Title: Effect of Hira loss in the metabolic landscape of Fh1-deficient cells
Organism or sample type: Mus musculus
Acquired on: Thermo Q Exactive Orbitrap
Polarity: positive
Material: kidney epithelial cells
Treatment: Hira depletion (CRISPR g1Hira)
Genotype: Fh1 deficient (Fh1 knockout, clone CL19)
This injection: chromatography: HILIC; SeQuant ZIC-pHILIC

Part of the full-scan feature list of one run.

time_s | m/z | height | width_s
507 | 154.086 | 2.3e5 | 15
507 | 196.097 | 2.2e5 | 19
509 | 98.983 | 6.2e5 | 15
509 | 332.185 | 3.8e5 | 17
509 | 258.132 | 3.4e5 | 8
509 | 427.154 | 2.9e5 | 7
509 | 285.183 | 2.4e5 | 7
509 | 758.220 | 2.3e5 | 19
510 | 405.198 | 8.5e5 | 31
510 | 344.090 | 5.6e5 | 9
510 | 127.086 | 3.0e5 | 15
510 | 265.166 | 2.3e5 | 24
510 | 190.050 | 2.2e5 | 8
511 | 172.116 | 2.3e6 | 52
511 | 157.097 | 6.4e5 | 43
511 | 216.066 | 5.9e5 | 35
511 | 212.114 | 5.4e5 | 30
511 | 225.134 | 5.1e5 | 24
511 | 333.168 | 4.5e5 | 9
511 | 169.097 | 3.0e5 | 9
511 | 129.102 | 2.2e5 | 31
511 | 302.070 | 2.1e5 | 10
512 | 74.060 | 1.7e6 | 5
512 | 148.097 | 6.4e5 | 15
512 | 339.620 | 6.0e5 | 32
512 | 550.708 | 3.9e5 | 25
512 | 388.254 | 2.8e5 | 8
512 | 221.138 | 2.4e5 | 17
513 | 275.134 | 2.1e6 | 15
513 | 305.251 | 6.1e5 | 24
513 | 391.283 | 5.0e5 | 16
513 | 657.253 | 4.6e5 | 25
513 | 144.085 | 4.0e5 | 8
513 | 445.666 | 3.3e5 | 23
513 | 89.071 | 3.2e5 | 6
513 | 249.123 | 3.1e5 | 10
513 | 386.145 | 3.0e5 | 15
513 | 407.205 | 2.5e5 | 10
514 | 236.073 | 1.7e6 | 35
514 | 596.216 | 5.3e5 | 13
